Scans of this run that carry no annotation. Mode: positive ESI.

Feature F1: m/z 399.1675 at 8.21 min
112.1091 4
116.0451 6
122.0231 5
139.0495 14
141.0154 5
167.0612 7
181.0700 5
185.0703 12
186.0741 6
189.1010 7
207.1126 37
212.0714 7
213.0685 31
248.1166 12
266.1275 100
267.1317 16
285.0524 5
311.2880 7

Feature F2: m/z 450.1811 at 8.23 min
130.0650 65
131.0672 4
158.0599 4
232.0995 12
233.1033 4
245.1054 58
246.1097 20
247.1241 3
257.1068 23
258.1072 3
259.1192 6
275.1166 33
276.1209 5
285.0994 3
303.1103 12
321.1226 100
322.1255 21
323.1204 4

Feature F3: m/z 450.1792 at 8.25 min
130.0647 73
131.0673 6
158.0593 8
218.0971 2
232.0997 7
233.1009 2
245.1064 61
246.1116 19
247.1161 5
257.1064 28
258.1088 4
259.1242 5
275.1167 26
276.1218 6
285.1001 4
303.1141 9
321.1222 100
322.1252 22

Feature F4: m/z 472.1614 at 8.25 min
130.0593 13
132.0868 5
146.0841 4
147.0732 6
156.0715 5
202.0848 5
207.1166 5
264.1155 6
297.0909 7
299.2546 12
313.0950 5
325.0911 11
343.1059 100
343.2410 5
344.1075 20
352.1984 5
423.7556 6
472.1616 13

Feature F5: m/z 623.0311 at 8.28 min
125.9912 7
204.9720 7
289.9395 9
331.9526 16
333.9464 9
351.9591 11
353.9562 9
393.9704 33
413.9753 19
415.9708 19
455.9897 28
457.9853 7
475.9927 28
477.9883 47
540.0058 100
541.0118 15
558.0151 45
623.0344 97

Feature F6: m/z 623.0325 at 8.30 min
289.9417 7
291.9346 7
311.9497 6
331.9542 14
351.9598 10
393.9708 20
395.9634 6
413.9757 18
415.9723 13
455.9871 23
457.9861 8
475.9941 31
477.9874 43
540.0062 100
541.0135 14
558.0170 38
559.0230 7
623.0307 98

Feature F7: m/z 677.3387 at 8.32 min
173.0943 6
211.1450 7
211.1795 9
220.1707 6
229.1073 7
229.1544 11
239.1741 15
240.1770 10
244.1231 21
245.1318 12
246.1104 7
321.1165 5
339.2560 7
407.1832 9
515.2814 98
516.2874 34
517.2916 12
677.3374 100

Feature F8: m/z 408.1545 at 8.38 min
111.0438 3
120.0474 3
166.0901 4
169.0824 4
170.0599 100
171.0146 8
171.0630 10
174.9774 3
215.0795 11
216.0767 3
218.0122 3
224.1368 3
231.0761 3
257.1024 11
299.1161 8
300.1208 7
309.1809 4
335.1348 4

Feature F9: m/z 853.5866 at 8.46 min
171.0860 4
214.0828 3
217.0887 3
219.1465 3
229.1566 13
299.2657 5
337.2260 5
344.1800 4
360.1935 5
444.1927 3
462.1924 3
575.2740 3
587.5536 5
590.9455 3
599.1982 3
695.3077 3
851.2341 4
853.5848 100

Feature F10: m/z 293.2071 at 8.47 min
103.0534 4
107.0521 7
119.0875 4
120.0794 100
121.0838 12
130.0626 8
131.0495 4
132.0365 4
143.0718 6
144.0766 4
158.0605 9
161.0972 4
166.0862 19
175.0881 4
201.1048 10
247.1051 10
249.1586 18
293.2045 7

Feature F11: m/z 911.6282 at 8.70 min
229.1487 5
238.1247 3
244.1324 4
245.1093 2
246.1016 3
278.0797 3
284.1261 2
314.1802 3
322.1002 2
344.1885 2
395.2711 2
437.1809 3
587.5389 3
588.3194 3
754.3599 2
908.3823 3
908.4438 2
911.6304 100

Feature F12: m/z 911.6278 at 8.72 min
140.0693 4
175.1276 3
229.1611 8
230.1116 3
244.1261 7
245.1111 4
316.1169 4
358.1592 4
360.2014 5
427.1619 4
456.2182 4
465.2041 3
470.0833 3
550.2454 4
610.1880 7
909.4093 4
909.6231 4
911.6294 100

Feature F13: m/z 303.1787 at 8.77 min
110.0741 4
112.0782 4
118.0318 6
121.0154 7
137.0087 18
153.0001 4
155.0215 30
156.9967 12
158.0941 4
159.0763 4
165.1049 4
171.0141 100
172.0075 11
173.0118 9
211.1761 4
221.1035 6
224.1119 4
237.0954 16

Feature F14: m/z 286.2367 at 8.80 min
95.0819 3
106.9867 2
110.0698 6
121.0125 6
122.0167 3
132.1011 12
137.0120 8
153.0047 9
155.0187 34
156.0211 6
156.9971 8
157.0179 5
171.0133 100
172.0129 11
172.9936 6
189.0308 3
203.0975 2
221.1006 4

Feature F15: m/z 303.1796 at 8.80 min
107.0827 5
118.0627 5
122.0173 6
133.0321 5
137.0081 12
153.0000 5
155.0182 49
156.0196 5
156.9107 5
171.0151 100
172.0126 18
203.0905 7
219.0833 4
221.0975 16
237.0997 17
239.0910 4
284.3002 5
303.1767 6

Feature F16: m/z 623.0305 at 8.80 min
248.9787 5
269.9348 8
290.9279 6
331.9507 10
333.9504 6
351.9633 11
393.9698 28
413.9741 17
415.9738 10
455.9867 20
457.9888 8
475.9944 27
477.9893 44
540.0049 97
541.0083 11
558.0143 35
559.0222 7
623.0318 100

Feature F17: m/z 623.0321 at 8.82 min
289.9415 8
291.9403 7
309.9495 8
331.9525 13
333.9480 8
351.9572 7
373.9599 7
391.9766 6
393.9682 23
413.9800 18
415.9684 14
455.9844 22
475.9924 21
477.9893 40
540.0065 100
541.0130 11
558.0148 41
623.0315 85

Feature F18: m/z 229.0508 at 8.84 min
112.0977 6
118.0712 5
129.0766 7
142.0647 5
155.0625 9
183.0554 8
183.0902 100
184.0950 36
185.1026 5
201.0647 5
202.0928 5

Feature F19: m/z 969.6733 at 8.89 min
136.0701 4
169.1423 4
175.1369 4
195.1089 4
229.1541 6
245.1150 5
337.2228 4
351.2092 4
484.2657 4
509.2215 5
555.2767 4
585.3068 4
667.1671 4
738.2031 6
831.3130 4
923.4772 7
967.4504 7
969.6726 100

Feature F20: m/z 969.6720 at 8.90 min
213.1206 4
229.1550 6
244.1262 4
245.0696 3
245.1138 3
300.1197 3
344.2041 3
358.0899 2
360.2066 3
414.1859 2
440.2414 3
560.2832 3
583.3193 3
587.5432 4
923.4578 3
924.4786 4
967.4659 3
969.6711 100

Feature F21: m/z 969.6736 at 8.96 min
211.1484 6
215.1389 6
229.1551 12
245.1151 8
263.1385 5
279.1322 4
280.2089 4
345.1674 6
409.2061 4
442.1797 4
504.1587 4
584.3192 4
647.2505 5
923.5069 4
924.4561 5
965.3968 5
967.4168 6
969.6721 100

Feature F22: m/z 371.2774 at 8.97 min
95.0704 5
136.9748 5
144.0432 18
155.0596 5
165.1362 7
166.0766 16
189.0282 9
256.1205 9
261.0689 10
262.0771 6
279.0710 6
283.1280 6
324.2295 10
336.0769 7
353.1164 6
369.1199 41
369.2889 5
371.2766 100

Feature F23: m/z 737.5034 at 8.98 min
113.1117 3
133.0842 3
187.1042 4
189.0873 3
215.1348 3
229.1539 8
230.1002 4
244.1284 3
245.1217 3
265.1021 2
272.0785 2
279.1236 2
326.2050 3
344.1842 2
397.1705 3
437.1906 4
735.2646 4
737.5018 100

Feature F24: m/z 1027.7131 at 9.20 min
175.1303 7
245.1193 8
281.0558 5
484.0640 5
486.2765 7
494.2178 5
512.2813 5
545.2265 6
583.3234 9
584.3192 6
606.2861 5
632.2495 6
774.3261 5
781.4639 5
827.4312 6
900.4308 7
910.4250 6
1027.7146 100

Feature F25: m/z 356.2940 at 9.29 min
96.9965 29
97.0491 16
101.0436 16
107.0670 15
119.0536 100
129.0713 20
133.0642 26
145.0643 16
149.0567 32
151.0772 23
165.0930 24
169.1284 14
183.0917 15
183.1200 16
279.2500 18
296.1858 18
309.1894 19
333.2964 16

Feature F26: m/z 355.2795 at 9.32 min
97.0460 5
101.0406 8
119.0487 4
130.0512 3
130.0671 3
133.0678 13
137.0618 6
146.0611 5
151.0824 6
159.0445 4
163.0888 3
171.0896 4
176.0724 5
184.1680 3
307.1608 3
311.3094 4
324.1676 4
355.2810 100

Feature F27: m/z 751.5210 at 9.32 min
199.1087 2
244.1329 2
245.1228 2
329.2369 1
341.1802 2
343.2000 2
360.1871 2
365.1822 2
378.1092 2
407.2800 2
415.1449 1
430.2039 2
437.1865 3
519.1354 1
660.3615 1
747.5449 2
749.2875 2
751.5158 100

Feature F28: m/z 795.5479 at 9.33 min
163.0924 3
176.0703 3
196.8618 3
205.1188 3
229.0976 4
243.0636 3
245.1251 4
247.1090 3
309.1700 2
359.1653 2
360.1531 3
387.1581 3
395.1191 3
397.2423 4
423.1804 3
451.1238 3
792.3188 3
795.5438 100

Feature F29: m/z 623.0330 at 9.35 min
125.9917 5
287.9466 8
329.9567 5
331.9515 15
333.9502 7
351.9602 11
393.9678 21
413.9761 17
415.9716 19
455.9863 20
457.9819 10
475.9944 20
477.9873 44
478.9952 6
540.0055 97
541.0036 10
558.0180 35
623.0330 100

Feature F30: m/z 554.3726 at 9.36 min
117.0860 12
175.1310 19
229.1488 11
231.0533 6
232.9878 6
242.1754 7
245.1129 18
267.1204 7
279.1275 7
305.1524 7
309.1830 7
331.2066 7
358.1447 8
398.2079 6
447.2929 7
551.2985 12
552.6307 6
554.3701 100

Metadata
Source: Cutibacterium acnes
Mass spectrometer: maXis
This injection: strain: KPA171202; treatment: monoculture; setting: anaerobic culture; method: C18 reversed phase, ESI positive, maXis Q-TOF; medium: BHI liquid medium; material: culture supernatant XAD16 extract
Dataset: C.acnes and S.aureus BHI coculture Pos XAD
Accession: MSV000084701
